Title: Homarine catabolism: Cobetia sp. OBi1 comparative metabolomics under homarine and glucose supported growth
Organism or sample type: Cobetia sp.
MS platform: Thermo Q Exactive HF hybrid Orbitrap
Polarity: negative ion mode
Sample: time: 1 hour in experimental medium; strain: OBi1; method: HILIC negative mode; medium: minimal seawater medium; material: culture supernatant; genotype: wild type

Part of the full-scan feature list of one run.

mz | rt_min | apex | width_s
95.024 | 7.33 | 2.0e5 | 14
90.009 | 7.33 | 1.1e5 | 8
135.056 | 7.33 | 6.5e4 | 6
146.035 | 7.33 | 6.2e4 | 9
133.040 | 7.33 | 6.2e4 | 7
202.074 | 7.33 | 6.1e4 | 9
190.073 | 7.33 | 5.8e4 | 8
135.067 | 7.33 | 5.6e4 | 6
160.051 | 7.33 | 5.2e4 | 15
200.094 | 7.33 | 5.0e4 | 7
114.935 | 7.34 | 1.3e5 | 7
275.048 | 7.34 | 6.4e4 | 31
100.052 | 7.37 | 1.2e5 | 13
299.067 | 7.37 | 7.7e4 | 23
161.083 | 7.37 | 7.4e4 | 7
108.039 | 7.37 | 7.3e4 | 8
149.060 | 7.37 | 5.3e4 | 8
93.020 | 7.37 | 4.9e4 | 8
118.040 | 7.39 | 2.3e5 | 5
131.036 | 7.39 | 2.3e5 | 12
201.113 | 7.39 | 1.9e5 | 15
194.940 | 7.39 | 1.6e5 | 52
61.036 | 7.39 | 7.9e4 | 17
116.025 | 7.39 | 5.8e4 | 19
155.046 | 7.40 | 7.2e4 | 16
227.058 | 7.40 | 6.8e4 | 14
238.128 | 7.40 | 5.5e4 | 5
164.035 | 7.43 | 9.5e4 | 51
100.003 | 7.43 | 5.7e4 | 11
88.039 | 7.43 | 5.3e4 | 9
206.102 | 7.45 | 1.5e5 | 10
62.984 | 7.45 | 5.1e4 | 6
114.935 | 7.46 | 1.3e5 | 9
195.906 | 7.46 | 6.7e4 | 22
92.024 | 7.49 | 3.5e5 | 4
108.019 | 7.49 | 1.1e5 | 14
174.962 | 7.49 | 6.6e4 | 32
136.948 | 7.49 | 5.3e4 | 12
413.054 | 7.51 | 1.5e5 | 48
93.017 | 7.51 | 7.0e4 | 53
129.055 | 7.54 | 5.9e4 | 10
215.083 | 7.55 | 5.3e4 | 13
94.992 | 7.57 | 9.9e4 | 13
152.035 | 7.57 | 8.9e4 | 52
292.193 | 7.57 | 7.0e4 | 18
210.932 | 7.60 | 6.2e4 | 17
311.903 | 7.60 | 5.6e4 | 8
170.996 | 7.61 | 1.2e5 | 36
299.093 | 7.61 | 9.2e4 | 66
227.998 | 7.61 | 6.0e4 | 7
63.961 | 7.61 | 5.8e4 | 8
171.102 | 7.63 | 5.1e4 | 12
497.174 | 7.65 | 2.5e5 | 64
196.991 | 7.65 | 7.4e4 | 18
110.043 | 7.65 | 6.8e4 | 13
93.045 | 7.65 | 6.0e4 | 9
171.067 | 7.66 | 4.4e5 | 4
105.045 | 7.66 | 4.1e5 | 10
121.051 | 7.66 | 4.1e5 | 11
148.051 | 7.66 | 3.2e5 | 14
118.040 | 7.66 | 3.1e5 | 11
157.051 | 7.66 | 3.0e5 | 7
186.078 | 7.66 | 2.9e5 | 10
133.051 | 7.66 | 2.8e5 | 11
90.009 | 7.66 | 2.4e5 | 4
173.046 | 7.66 | 1.3e5 | 41
172.062 | 7.66 | 1.2e5 | 14
183.992 | 7.66 | 1.1e5 | 15
212.873 | 7.66 | 1.1e5 | 21
108.056 | 7.66 | 1.0e5 | 29
119.024 | 7.66 | 9.9e4 | 9
94.029 | 7.66 | 9.8e4 | 31
82.960 | 7.66 | 9.4e4 | 16
204.089 | 7.66 | 6.0e4 | 8
210.060 | 7.68 | 3.2e5 | 32
78.966 | 7.68 | 2.2e5 | 83
93.020 | 7.68 | 1.3e5 | 10
112.014 | 7.68 | 5.7e4 | 9
490.036 | 7.69 | 1.1e5 | 55
212.132 | 7.69 | 8.2e4 | 10
61.017 | 7.69 | 5.3e4 | 10
159.011 | 7.69 | 5.3e4 | 7
310.903 | 7.71 | 2.9e5 | 42
95.975 | 7.71 | 2.0e5 | 77
117.045 | 7.71 | 5.2e4 | 10
152.002 | 7.72 | 2.5e5 | 16
292.892 | 7.72 | 2.0e5 | 35
133.040 | 7.72 | 7.3e4 | 10
157.086 | 7.72 | 5.2e4 | 6
61.027 | 7.72 | 5.0e4 | 14
68.013 | 7.74 | 4.1e5 | 17
173.957 | 7.74 | 4.0e5 | 49
136.051 | 7.74 | 4.0e5 | 6
123.056 | 7.74 | 3.8e5 | 27
489.035 | 7.74 | 3.3e5 | 42
415.029 | 7.74 | 1.2e5 | 20
275.048 | 7.74 | 6.8e4 | 18
491.033 | 7.74 | 6.2e4 | 32
100.003 | 7.74 | 6.0e4 | 14
239.096 | 7.75 | 1.2e5 | 38
214.081 | 7.77 | 3.9e5 | 383
114.935 | 7.77 | 1.4e5 | 18
239.140 | 7.77 | 1.1e5 | 47
234.922 | 7.77 | 7.6e4 | 7
136.936 | 7.77 | 5.3e4 | 25
107.024 | 7.78 | 2.4e5 | 23
108.019 | 7.78 | 1.6e5 | 15
104.024 | 7.78 | 6.9e4 | 14
326.189 | 7.78 | 6.8e4 | 43
162.078 | 7.78 | 6.4e4 | 7
227.058 | 7.80 | 7.0e4 | 16
283.630 | 7.80 | 7.0e4 | 27
238.128 | 7.80 | 6.8e4 | 8
66.009 | 7.81 | 1.7e5 | 12
187.097 | 7.81 | 5.7e4 | 37
259.074 | 7.83 | 4.3e5 | 94
65.013 | 7.83 | 4.2e5 | 11
111.055 | 7.83 | 2.9e5 | 17
475.192 | 7.83 | 1.8e5 | 48
190.073 | 7.83 | 1.2e5 | 20
168.050 | 7.83 | 1.1e5 | 64
311.952 | 7.83 | 9.9e4 | 14
76.987 | 7.83 | 9.0e4 | 8
61.036 | 7.83 | 8.4e4 | 17
212.018 | 7.83 | 8.1e4 | 6
159.067 | 7.84 | 2.8e5 | 22
141.001 | 7.84 | 2.3e5 | 40
96.056 | 7.84 | 1.7e5 | 9
161.083 | 7.84 | 1.2e5 | 25
165.078 | 7.84 | 1.0e5 | 53
71.013 | 7.84 | 7.7e4 | 30
69.008 | 7.84 | 7.1e4 | 13
146.055 | 7.84 | 6.9e4 | 10
160.062 | 7.84 | 6.4e4 | 14
174.954 | 7.86 | 2.5e5 | 52
114.935 | 7.86 | 1.2e5 | 5
227.605 | 7.86 | 8.9e4 | 6
155.946 | 7.88 | 1.6e5 | 42
567.013 | 7.88 | 8.9e4 | 37
120.959 | 7.89 | 1.5e5 | 12
206.163 | 7.89 | 9.7e4 | 40
299.067 | 7.89 | 9.4e4 | 30
127.051 | 7.89 | 7.8e4 | 31
139.982 | 7.91 | 1.8e5 | 17
389.930 | 7.91 | 1.3e5 | 8
133.991 | 7.91 | 7.5e4 | 38
129.030 | 7.91 | 5.5e4 | 24
138.989 | 7.92 | 1.1e5 | 13
87.019 | 7.92 | 9.5e4 | 23
151.026 | 7.92 | 7.7e4 | 14
95.024 | 7.94 | 2.0e5 | 22
114.935 | 7.94 | 1.2e5 | 8
221.155 | 7.94 | 8.3e4 | 26
150.030 | 7.94 | 6.5e4 | 10
156.996 | 7.94 | 6.3e4 | 15
116.934 | 7.94 | 5.4e4 | 19
81.045 | 7.95 | 4.1e5 | 21
125.035 | 7.95 | 1.9e5 | 24
116.025 | 7.95 | 1.4e5 | 20
79.956 | 7.95 | 1.1e5 | 20
174.067 | 7.95 | 8.1e4 | 9
258.922 | 7.95 | 7.8e4 | 12
143.034 | 7.97 | 1.1e5 | 11
311.903 | 7.97 | 8.1e4 | 14
234.922 | 7.97 | 7.8e4 | 16
63.991 | 7.97 | 6.7e4 | 21
238.089 | 7.98 | 8.1e4 | 8
201.078 | 7.98 | 7.0e4 | 5
135.035 | 7.98 | 5.1e4 | 20
105.018 | 8.00 | 1.7e5 | 9
134.972 | 8.00 | 5.8e4 | 8
257.940 | 8.02 | 1.2e5 | 14
117.018 | 8.02 | 8.7e4 | 32
129.055 | 8.02 | 6.6e4 | 15
133.051 | 8.05 | 3.6e5 | 8
165.041 | 8.05 | 6.1e4 | 8
242.105 | 8.05 | 5.7e4 | 23
116.034 | 8.06 | 1.9e5 | 14
366.887 | 8.06 | 1.1e5 | 21
158.016 | 8.08 | 5.4e4 | 20
61.017 | 8.09 | 8.2e4 | 8
200.997 | 8.09 | 5.6e4 | 38
122.035 | 8.11 | 3.4e5 | 5
198.078 | 8.11 | 2.3e5 | 7
175.062 | 8.11 | 2.3e5 | 11
177.078 | 8.11 | 2.2e5 | 19
189.078 | 8.11 | 2.2e5 | 13
108.019 | 8.11 | 2.1e5 | 14
160.051 | 8.11 | 2.0e5 | 5
93.008 | 8.11 | 1.9e5 | 15
133.040 | 8.11 | 1.6e5 | 12
183.067 | 8.11 | 1.5e5 | 14
187.062 | 8.11 | 1.5e5 | 20
184.063 | 8.11 | 1.4e5 | 14
225.089 | 8.11 | 1.4e5 | 32
146.035 | 8.11 | 1.3e5 | 6
76.987 | 8.11 | 1.2e5 | 12
200.094 | 8.11 | 1.0e5 | 8
152.046 | 8.11 | 1.0e5 | 17
160.062 | 8.11 | 9.3e4 | 8
